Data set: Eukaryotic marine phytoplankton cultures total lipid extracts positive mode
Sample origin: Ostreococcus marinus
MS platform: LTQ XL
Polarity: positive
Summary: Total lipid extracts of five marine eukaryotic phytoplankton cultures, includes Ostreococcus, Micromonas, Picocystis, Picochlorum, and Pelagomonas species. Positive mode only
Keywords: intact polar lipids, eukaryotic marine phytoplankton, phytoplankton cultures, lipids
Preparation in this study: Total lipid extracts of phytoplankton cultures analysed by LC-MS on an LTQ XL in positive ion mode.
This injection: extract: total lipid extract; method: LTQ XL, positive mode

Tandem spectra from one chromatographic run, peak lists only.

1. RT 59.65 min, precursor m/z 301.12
170.964 100
171.995 11
188.917 99
189.916 9
231.033 1

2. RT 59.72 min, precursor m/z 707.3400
201.047 5
249.115 28
323.098 50
324.152 6
443.107 9
457.197 100
458.310 21
475.207 12
489.302 7
663.297 6

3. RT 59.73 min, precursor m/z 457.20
134.973 9
136.988 7
185.066 7
203.173 10
213.074 9
231.227 9
249.106 100
250.112 12
323.192 19
383.142 6

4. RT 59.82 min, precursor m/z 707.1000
201.102 4
249.127 28
323.121 48
355.209 4
443.223 10
457.234 100
458.328 13
475.169 14
489.319 9
638.359 4

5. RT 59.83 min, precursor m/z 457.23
134.983 11
137.041 5
175.171 9
185.097 10
203.132 11
213.148 10
231.205 4
249.055 100
323.302 15
383.089 4

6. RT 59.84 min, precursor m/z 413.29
170.939 8
189.004 11
216.946 1
301.125 100
302.198 19
328.719 1
344.800 3
352.824 3
353.818 1
395.050 2

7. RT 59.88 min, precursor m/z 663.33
495.261 4
526.856 1
551.199 38
552.286 6
594.791 2
607.279 100
608.378 13

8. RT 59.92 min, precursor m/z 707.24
201.047 5
249.065 24
323.187 43
324.197 5
355.212 5
443.123 6
457.195 100
458.311 22
475.167 12
489.206 7

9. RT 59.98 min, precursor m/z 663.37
495.294 4
496.338 1
526.800 2
551.188 36
552.169 7
594.728 2
604.801 1
607.286 100
608.249 13
616.812 1

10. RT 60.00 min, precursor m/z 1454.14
1061.114 18
1080.313 16
1211.037 27
1224.633 20
1291.946 19
1385.963 16
1390.225 100
1410.007 17
1414.834 18
1425.834 18

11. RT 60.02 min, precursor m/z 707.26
201.040 3
249.056 26
323.130 45
324.235 6
355.241 6
443.279 7
457.193 100
458.190 18
475.167 11
489.267 5

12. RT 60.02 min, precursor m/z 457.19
135.046 12
136.870 9
175.074 4
185.149 8
203.145 9
213.073 9
249.058 100
250.115 12
323.118 17
365.195 4

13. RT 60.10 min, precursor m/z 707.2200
201.045 4
249.067 22
323.136 41
355.134 6
443.227 4
457.220 100
458.239 17
475.310 12
489.177 7
663.400 4

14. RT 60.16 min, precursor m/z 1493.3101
829.936 71
1231.218 47
1299.143 75
1315.934 46
1375.967 60
1438.342 39
1450.431 60
1453.068 100
1469.866 96
1474.230 75

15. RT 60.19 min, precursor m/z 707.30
200.950 4
249.048 27
323.128 41
324.240 5
355.132 4
443.178 7
457.207 100
458.304 22
475.210 9
489.257 7

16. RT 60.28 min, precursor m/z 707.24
201.036 5
249.090 26
323.126 46
324.211 4
355.196 6
443.206 8
457.205 100
458.208 21
475.168 10
489.262 5

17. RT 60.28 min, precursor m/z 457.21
135.036 9
136.967 5
185.045 7
203.051 8
213.085 10
231.119 8
249.076 100
249.989 6
323.163 14
383.158 7

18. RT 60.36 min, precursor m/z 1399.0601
1154.362 97
1321.122 41
1325.706 76
1328.667 43
1335.418 77
1352.162 40
1358.695 54
1363.564 65
1368.197 100
1371.689 87

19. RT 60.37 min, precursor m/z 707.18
201.039 3
249.032 26
323.165 37
324.168 4
355.149 3
443.251 5
457.203 100
458.279 12
475.162 8
489.346 6

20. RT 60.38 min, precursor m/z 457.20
135.061 10
137.024 7
185.148 7
203.016 7
213.145 10
231.124 6
249.034 100
250.154 7
323.132 12
377.132 4

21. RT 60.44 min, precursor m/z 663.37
495.222 5
526.737 1
551.261 43
552.332 6
594.643 1
607.319 100
608.361 15
616.681 1

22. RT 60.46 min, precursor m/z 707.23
249.118 23
323.118 46
324.192 5
355.231 5
443.212 6
457.211 100
458.266 20
475.176 10
489.220 7
689.515 4

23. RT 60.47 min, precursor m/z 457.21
135.042 9
136.965 9
185.120 5
197.975 3
203.066 5
213.076 9
231.137 5
249.065 100
250.082 10
323.116 13

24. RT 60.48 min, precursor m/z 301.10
153.117 1
170.985 100
171.902 12
189.014 96
190.002 10
282.947 1

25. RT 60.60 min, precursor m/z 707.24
249.054 30
250.105 5
323.099 41
324.211 6
355.115 6
443.193 8
457.213 100
458.235 22
475.183 12
489.238 7

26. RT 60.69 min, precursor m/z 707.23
201.040 5
249.076 26
323.237 43
324.240 7
443.157 7
457.201 100
458.220 26
475.147 13
476.255 4
489.246 7

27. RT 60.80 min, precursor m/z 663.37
495.252 3
526.813 2
551.166 37
552.278 5
593.636 1
607.318 100
608.395 12
644.815 2

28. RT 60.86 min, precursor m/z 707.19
209.117 3
249.077 26
323.198 44
324.251 4
355.241 4
443.199 6
457.178 100
458.345 13
475.241 10
489.264 7

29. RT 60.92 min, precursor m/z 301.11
153.134 1
154.020 1
170.932 95
171.974 6
188.929 100
189.999 10

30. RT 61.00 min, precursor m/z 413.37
170.957 7
189.009 11
190.057 1
301.086 100
302.089 17
344.785 3
352.811 3
354.780 2
366.962 1
394.942 1

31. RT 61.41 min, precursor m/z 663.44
495.294 3
496.289 1
526.662 2
551.261 36
552.383 6
594.821 2
604.866 1
607.287 100
608.385 14

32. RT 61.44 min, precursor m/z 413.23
170.915 7
189.027 11
216.807 1
301.058 100
302.087 17
333.032 2
344.774 3
352.876 3
354.797 2
395.112 2

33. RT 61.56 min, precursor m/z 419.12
127.079 30
148.906 90
274.180 20
274.916 100
282.720 15
292.998 51
350.793 22
373.183 10
400.423 10
401.094 9

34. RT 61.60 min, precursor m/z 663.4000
468.871 1
495.147 5
526.762 2
551.196 38
552.279 6
594.699 2
607.280 100
608.262 12
616.778 1
647.194 1

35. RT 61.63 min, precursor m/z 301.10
170.976 92
171.974 9
189.014 100
190.081 12

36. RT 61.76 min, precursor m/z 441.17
170.895 7
315.100 100
316.141 14
322.007 7
323.937 9
372.805 18
380.837 37
382.995 24
384.065 28
394.992 8

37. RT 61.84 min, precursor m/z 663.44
495.258 3
526.860 1
551.240 35
552.201 9
607.274 100
608.411 20
616.601 1
645.244 1

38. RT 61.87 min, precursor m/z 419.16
126.889 42
148.911 82
274.152 13
274.889 100
281.849 5
282.844 16
293.027 39
350.871 11
358.796 8
401.211 11

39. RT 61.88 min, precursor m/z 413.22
170.855 7
188.952 10
216.813 2
301.087 100
302.094 14
326.957 1
333.178 2
344.873 4
352.779 3
395.192 2

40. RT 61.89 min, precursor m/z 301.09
170.945 99
171.959 9
188.896 100
190.123 11

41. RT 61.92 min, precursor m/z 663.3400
495.195 6
496.193 1
526.684 1
551.196 40
552.254 6
594.643 2
607.329 100
608.356 12
644.906 1
647.336 1

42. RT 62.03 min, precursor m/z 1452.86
785.500 14
922.561 10
1144.335 23
1335.266 14
1361.044 29
1412.514 22
1414.863 100
1419.029 34
1432.500 22
1437.619 21

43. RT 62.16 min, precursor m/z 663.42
495.306 3
551.293 44
606.752 14
607.402 100

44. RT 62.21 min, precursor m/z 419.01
126.992 54
148.919 100
274.183 31
274.965 100
293.048 55
350.887 14
357.896 7
358.860 11
372.987 7
401.196 10

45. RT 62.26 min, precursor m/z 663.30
495.247 5
526.757 2
551.192 42
552.268 6
594.733 1
607.251 100
608.251 10
647.327 1

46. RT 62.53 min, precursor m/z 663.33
495.226 4
536.876 1
551.207 43
552.256 7
594.650 1
607.287 100
608.365 12
616.370 1

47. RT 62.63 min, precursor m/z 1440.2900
854.916 32
1314.398 22
1371.785 28
1379.801 20
1392.024 24
1407.807 20
1412.481 66
1416.779 32
1419.702 100
1424.657 33

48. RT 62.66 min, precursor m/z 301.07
170.924 97
171.850 5
189.006 100
189.984 11

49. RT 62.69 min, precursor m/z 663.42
495.238 5
551.247 42
552.180 7
594.646 2
607.256 100
608.276 17
645.251 2

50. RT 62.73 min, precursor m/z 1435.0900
1317.409 9
1362.815 12
1364.543 10
1365.200 9
1368.920 10
1373.186 27
1398.609 8
1406.043 24
1412.355 100
1416.755 14

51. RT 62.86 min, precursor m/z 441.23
315.167 100
316.115 15
322.886 12
324.956 13
326.930 20
372.723 30
380.888 22
382.893 27
384.125 30
423.033 27

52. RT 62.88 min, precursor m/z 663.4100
495.244 4
496.329 1
546.607 1
551.257 35
552.246 8
594.497 1
607.251 100
608.366 18
616.903 1
645.462 2

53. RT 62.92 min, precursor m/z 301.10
170.981 95
171.917 5
189.016 100
190.063 10

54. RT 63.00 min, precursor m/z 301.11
152.913 2
170.883 90
171.991 4
188.965 100
190.060 15
207.119 1

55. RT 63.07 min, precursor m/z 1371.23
622.379 15
904.526 16
1192.563 16
1236.603 21
1335.677 23
1337.887 100
1344.184 40
1348.732 28
1351.773 24
1354.066 23

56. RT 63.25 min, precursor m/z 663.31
495.216 4
526.790 1
551.230 38
552.328 4
594.702 1
607.227 100
608.250 10

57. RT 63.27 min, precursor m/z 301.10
152.975 3
170.967 94
171.940 7
188.985 100
190.096 15

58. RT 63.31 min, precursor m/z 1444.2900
1178.457 48
1192.718 55
1304.807 44
1338.924 64
1345.093 55
1386.089 93
1399.047 100
1414.964 49
1420.795 42
1426.375 44

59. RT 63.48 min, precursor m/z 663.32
495.303 5
526.789 1
551.227 43
552.273 4
594.715 1
604.692 2
607.252 100
608.333 11
645.778 2

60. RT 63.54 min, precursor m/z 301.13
152.944 2
170.984 74
172.047 12
188.974 100
190.002 7
